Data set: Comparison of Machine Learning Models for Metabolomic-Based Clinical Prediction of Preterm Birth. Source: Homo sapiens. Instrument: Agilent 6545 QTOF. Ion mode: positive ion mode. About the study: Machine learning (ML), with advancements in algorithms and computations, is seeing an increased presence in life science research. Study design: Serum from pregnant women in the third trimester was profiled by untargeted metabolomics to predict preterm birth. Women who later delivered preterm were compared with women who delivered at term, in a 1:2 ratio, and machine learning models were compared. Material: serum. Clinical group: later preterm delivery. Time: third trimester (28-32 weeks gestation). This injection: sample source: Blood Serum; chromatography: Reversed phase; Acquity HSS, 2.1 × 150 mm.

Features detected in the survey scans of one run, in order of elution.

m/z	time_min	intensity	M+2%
168.045	2.24	5.7e2	-
142.961	2.26	3.1e2	-
69.515	2.28	6.3e2	-
130.086	2.28	3.2e2	-
106.991	2.29	3.3e2	-
138.091	2.30	5.3e2	-
77.998	2.31	3.1e2	-
108.988	2.32	3.2e2	-
132.102	2.33	3.0e2	-
164.032	2.33	4.5e2	-
137.019	2.33	2.9e2	-
959.960	2.33	2.6e2	-
70.513	2.34	2.6e2	-
171.063	2.34	7.9e2	-
119.960	2.35	5.1e2	-
107.966	2.36	3.5e2	-
136.075	2.36	2.7e2	-
90.976	2.37	5.8e2	-
243.083	2.37	3.1e2	-
224.127	2.38	3.2e2	-
220.934	2.38	2.7e2	-
227.186	2.39	3.8e2	-
91.006	2.39	3.5e2	-
80.993	2.41	9.5e2	-
142.961	2.41	3.2e2	-
209.092	2.42	8.0e2	-
111.091	2.42	7.7e2	-
163.034	2.42	5.7e2	-
157.096	2.43	9.2e2	-
201.073	2.43	4.3e2	-
99.003	2.43	1.1e3	-
168.064	2.44	4.1e2	-
139.963	2.45	3.4e2	-
152.069	2.45	3.4e2	-
306.150	2.45	3.3e2	-
169.047	2.45	8.3e2	-
106.991	2.45	2.8e2	-
323.156	2.46	4.0e2	-
210.050	2.47	7.1e2	-
77.039	2.47	2.9e2	-
149.059	2.47	9.2e2	-
328.138	2.47	5.4e2	-
107.049	2.48	9.4e2	-
188.069	2.48	4.9e2	-
250.038	2.48	3.3e2	-
131.049	2.48	9.5e2	-
95.049	2.49	6.7e2	-
91.054	2.49	4.8e2	-
93.070	2.49	2.7e2	-
229.067	2.50	3.4e2	-
161.019	2.51	4.0e2	-
91.006	2.52	3.7e2	-
185.079	2.53	4.5e2	-
88.952	2.53	4.3e2	-
104.008	2.53	2.9e2	-
107.966	2.54	3.6e2	-
142.961	2.54	3.0e2	-
156.966	2.57	2.6e2	-
227.089	2.58	9.5e2	-
92.536	2.58	8.7e2	-
106.992	2.59	3.1e2	-
114.966	2.59	3.0e2	-
959.961	2.59	2.6e2	-
224.090	2.59	2.5e2	-
189.043	2.59	8.9e2	-
199.058	2.59	7.0e2	-
943.988	2.60	4.4e2	-
106.943	2.60	3.2e2	-
90.028	2.61	6.2e2	-
184.028	2.61	4.1e2	-
173.080	2.63	4.0e2	-
70.513	2.63	2.9e2	-
203.053	2.63	7.0e2	-
100.998	2.63	4.9e2	-
204.123	2.63	3.6e2	-
158.118	2.63	3.4e2	-
108.988	2.64	4.0e2	-
285.177	2.65	2.9e2	-
90.091	2.66	8.4e2	-
133.105	2.67	3.6e2	-
114.091	2.67	3.5e2	-
125.071	2.68	3.6e2	-
106.041	2.68	2.4e2	-
142.961	2.71	3.3e2	-
187.094	2.71	3.3e2	-
186.074	2.72	3.7e2	-
181.084	2.72	3.6e2	-
334.173	2.73	4.0e2	-
114.966	2.73	2.4e2	-
70.513	2.74	3.3e2	-
91.006	2.74	4.8e2	-
240.122	2.75	3.0e2	-
134.118	2.76	3.3e2	-
205.044	2.76	5.1e2	-
307.162	2.77	3.5e2	-
299.159	2.78	3.6e2	-
320.156	2.78	3.2e2	-
321.141	2.79	5.4e2	-
77.999	2.79	3.0e2	-
139.962	2.79	3.0e2	-
129.958	2.80	3.7e2	-
104.008	2.80	3.4e2	-
194.117	2.80	5.0e2	-
156.965	2.80	2.7e2	-
224.127	2.82	3.9e2	-
184.040	2.82	9.4e2	-
207.088	2.84	1.1e3	-
245.099	2.84	5.0e2	-
108.988	2.84	3.2e2	-
185.079	2.84	6.2e2	-
182.079	2.84	3.3e2	-
111.968	2.85	3.7e2	-
147.053	2.85	6.0e2	-
88.952	2.85	3.4e2	-
131.001	2.86	3.6e2	-
110.009	2.86	3.5e2	-
213.074	2.87	4.2e2	-
319.138	2.87	3.0e2	-
212.128	2.88	3.8e2	-
167.067	2.89	8.5e2	-
98.985	2.91	2.8e2	-
302.147	2.91	3.2e2	-
220.935	2.91	2.4e2	-
102.091	2.92	6.7e2	-
199.094	2.92	5.1e2	-
243.083	2.92	4.8e2	-
279.074	2.93	4.0e2	-
195.123	2.94	9.9e2	-
117.039	2.94	4.9e2	-
178.122	2.95	5.7e2	-
125.107	2.95	5.5e2	-
164.068	2.95	5.4e2	-
219.053	2.95	5.3e2	-
239.137	2.95	9.1e2	-
107.541	2.95	2.8e2	-
242.100	2.96	8.1e2	-
220.117	2.96	3.7e2	-
273.093	2.96	3.6e2	-
110.008	2.96	3.4e2	-
239.126	2.97	1.1e3	-
138.052	2.97	1.1e3	-
212.128	2.97	5.6e2	-
180.063	2.97	3.9e2	-
116.070	2.98	7.1e2	-
183.063	2.98	3.6e2	-
129.959	2.98	3.2e2	-
122.097	2.98	4.1e2	-
134.118	2.98	3.4e2	-
231.084	3.00	9.9e2	-
63.003	3.00	5.2e2	-
245.099	3.00	4.8e2	-
305.119	3.00	3.5e2	-
213.073	3.01	4.1e2	-
91.006	3.01	3.7e2	-
108.988	3.01	3.5e2	-
104.008	3.01	2.7e2	-
185.042	3.02	8.2e2	-
231.120	3.02	6.9e2	-
173.079	3.02	4.0e2	-
100.112	3.03	5.5e2	-
226.105	3.03	4.0e2	-
232.153	3.04	8.8e2	-
214.917	3.04	5.3e2	-
268.115	3.05	6.2e2	-
131.001	3.05	3.2e2	-
167.067	3.06	5.8e2	-
192.063	3.07	2.8e2	-
171.099	3.07	1.1e3	-
431.225	3.07	6.0e2	-
229.068	3.08	9.6e2	-
185.079	3.08	4.5e2	-
107.966	3.08	3.9e2	-
169.097	3.09	4.6e2	-
98.984	3.10	2.7e2	-
108.988	3.11	3.1e2	-
151.099	3.12	8.2e2	-
131.001	3.12	2.5e2	-
236.071	3.12	9.3e2	-
134.118	3.13	2.9e2	-
104.008	3.15	2.7e2	-
107.541	3.15	5.1e2	-
87.028	3.15	3.5e2	-
219.053	3.16	9.7e2	-
70.513	3.16	3.5e2	-
243.083	3.16	3.9e2	-
183.063	3.17	4.7e2	-
224.089	3.18	3.2e2	-
227.139	3.18	1.0e3	-
213.073	3.18	7.7e2	-
258.206	3.19	9.0e2	-
319.161	3.19	4.7e2	-
185.128	3.20	5.0e2	-
227.089	3.20	4.0e2	-
90.028	3.20	2.6e2	-
146.118	3.21	3.8e2	-
110.008	3.22	3.5e2	-
239.030	3.22	3.2e2	-
241.104	3.23	2.7e2	-
129.959	3.23	2.4e2	-
208.095	3.23	5.6e2	-
209.126	3.23	5.0e2	-
107.966	3.24	3.9e2	-
108.988	3.24	2.3e2	-
215.089	3.24	6.9e2	-
261.127	3.24	5.7e2	-
323.157	3.24	3.8e2	-
143.070	3.24	3.2e2	-
98.984	3.24	2.5e2	-
261.123	3.25	5.8e2	-
268.115	3.25	4.7e2	-
158.002	3.26	4.1e2	-
75.010	3.26	3.6e2	-
257.099	3.27	5.7e2	-
140.106	3.27	4.6e2	-
491.655	3.27	4.1e2	-
404.214	3.27	6.8e2	-
201.073	3.28	3.4e2	-
220.145	3.28	3.3e2	-
101.949	3.28	9.4e2	-
185.115	3.28	4.8e2	-
189.075	3.28	3.8e2	-
244.129	3.29	2.7e2	-
191.092	3.31	7.3e2	-
199.058	3.31	4.8e2	-
306.150	3.31	3.4e2	-
112.028	3.31	2.8e2	-
258.169	3.31	1.1e3	-
209.078	3.31	5.0e2	-
144.983	3.32	2.9e2	-
97.968	3.32	3.1e2	-
181.083	3.33	8.5e2	-
104.008	3.33	3.4e2	-
225.073	3.33	4.8e2	-
90.028	3.33	3.7e2	-
243.083	3.34	8.1e2	-
182.079	3.34	4.6e2	-
183.063	3.35	9.2e2	-
111.968	3.35	3.3e2	-
247.048	3.35	6.5e2	-
367.149	3.36	9.4e2	-
167.997	3.36	3.3e2	-
267.131	3.37	6.3e2	-
367.183	3.37	4.4e2	-
432.209	3.37	3.7e2	-
171.099	3.38	4.7e2	-
70.513	3.38	3.4e2	-
485.357	3.38	5.9e2	-
225.110	3.38	4.3e2	-
254.138	3.38	4.0e2	-
184.097	3.38	3.0e2	-
88.952	3.39	3.7e2	-
120.080	3.40	6.8e2	-
321.141	3.40	5.1e2	-
134.118	3.40	2.5e2	-
178.084	3.40	9.1e2	-
111.968	3.40	3.2e2	-
293.147	3.41	1.1e3	-
139.052	3.41	6.5e2	-
187.088	3.41	6.5e2	-
323.100	3.41	5.6e2	-
104.008	3.41	3.3e2	-
256.174	3.42	4.7e2	-
319.162	3.42	4.9e2	-
219.053	3.43	7.2e2	-
87.028	3.43	5.2e2	-
107.541	3.43	4.2e2	-
166.085	3.43	7.8e2	-
167.001	3.44	3.0e2	-
181.072	3.44	7.7e2	-
89.940	3.44	3.6e2	-
111.044	3.44	3.0e2	-
201.109	3.44	2.3e2	-
173.018	3.45	3.8e2	-
158.003	3.45	3.1e2	-
257.099	3.45	8.5e2	-
441.331	3.45	5.8e2	-
394.232	3.45	5.3e2	-
200.128	3.45	4.9e2	-
170.060	3.47	1.1e3	-
130.065	3.47	8.2e2	-
143.072	3.47	3.9e2	-
390.199	3.47	3.9e2	-
134.118	3.47	2.8e2	-
249.061	3.47	7.1e2	-
289.049	3.47	5.1e2	-
215.090	3.47	3.3e2	-
142.065	3.47	3.3e2	-
209.078	3.48	1.0e3	-
171.063	3.48	2.5e2	-
229.104	3.48	8.0e2	-
301.125	3.49	6.7e2	-
100.112	3.49	3.6e2	-
225.073	3.49	3.0e2	-
219.110	3.49	1.0e3	-
185.114	3.52	6.8e2	-
114.091	3.52	3.0e2	-
110.008	3.52	2.9e2	-
240.122	3.52	6.0e2	-
104.008	3.52	3.4e2	-
232.123	3.53	3.8e2	-
237.160	3.53	8.8e2	-
193.084	3.53	7.8e2	-
217.098	3.53	5.9e2	-
233.063	3.54	4.7e2	-
445.241	3.54	4.6e2	-
111.968	3.54	3.7e2	-
410.227	3.55	4.4e2	-
66.004	3.56	5.3e2	-
506.245	3.56	3.2e2	-
271.115	3.56	5.0e2	-
197.128	3.56	3.4e2	-
167.067	3.57	5.2e2	-
88.952	3.57	3.3e2	-
153.052	3.58	1.0e3	-
187.028	3.58	4.5e2	-
226.015	3.58	4.3e2	-
289.125	3.58	2.6e2	-
113.060	3.58	7.5e2	-
432.209	3.58	6.0e2	-
126.091	3.59	7.3e2	-
319.162	3.59	5.5e2	-
542.294	3.59	4.4e2	-
187.096	3.59	4.1e2	-
168.100	3.59	3.4e2	-
122.096	3.59	2.9e2	-
134.118	3.59	2.8e2	-
131.037	3.59	2.6e2	-
221.078	3.60	1.0e3	-
245.100	3.60	8.5e2	-
418.228	3.60	4.1e2	-
275.137	3.60	3.3e2	-
243.120	3.60	3.0e2	-
209.128	3.60	6.6e2	-
89.008	3.60	4.5e2	-
199.058	3.60	4.4e2	-
132.102	3.61	6.7e2	-
211.057	3.61	2.9e2	-
220.934	3.61	2.9e2	-
184.169	3.61	4.4e2	-
158.002	3.61	3.8e2	-
239.088	3.62	7.2e2	-
154.084	3.63	1.0e3	-
158.118	3.63	4.2e2	-
219.110	3.63	5.4e2	-
478.251	3.64	6.2e2	-
215.089	3.65	7.3e2	-
144.081	3.65	3.3e2	-
82.021	3.66	5.4e2	-
134.118	3.66	3.4e2	-
171.099	3.67	6.3e2	-
117.549	3.67	3.4e2	-
178.083	3.67	3.3e2	-
220.934	3.67	2.9e2	-
413.214	3.68	5.2e2	-
268.153	3.68	3.8e2	-
110.008	3.69	3.3e2	-
303.140	3.69	4.6e2	-
255.170	3.70	7.9e2	-
131.001	3.70	2.7e2	-
344.157	3.70	4.9e2	-
300.201	3.71	6.2e2	-
161.064	3.71	4.9e2	-
100.998	3.71	3.1e2	-
223.141	3.72	3.7e2	-
283.175	3.72	5.1e2	-
943.988	3.72	3.2e2	-
225.043	3.73	1.1e3	-
122.046	3.73	1.0e3	-
200.164	3.73	6.9e2	-
130.030	3.73	4.6e2	-
90.024	3.74	5.2e2	-
245.045	3.74	3.6e2	-
88.952	3.74	3.2e2	-
187.096	3.74	2.9e2	-
110.536	3.74	6.0e2	-
249.070	3.74	4.2e2	-
335.157	3.74	4.0e2	-
372.188	3.75	3.7e2	-
134.118	3.75	3.2e2	-
133.538	3.75	3.1e2	-
653.361	3.76	3.1e2	-
252.133	3.76	4.2e2	-
97.969	3.76	2.9e2	-
417.218	3.76	2.8e2	-
100.112	3.77	3.2e2	-
330.178	3.78	5.3e2	-
245.099	3.78	5.1e2	-
233.126	3.79	8.6e2	-
185.079	3.79	7.8e2	-
122.019	3.79	4.2e2	-
190.084	3.80	8.1e2	-
388.183	3.81	4.4e2	-
168.100	3.81	3.1e2	-
171.113	3.82	1.1e3	-
221.078	3.82	1.0e3	-
125.107	3.82	5.7e2	-
226.112	3.82	2.7e2	-
178.083	3.82	7.7e2	-
144.102	3.82	7.5e2	-
132.004	3.82	4.4e2	-
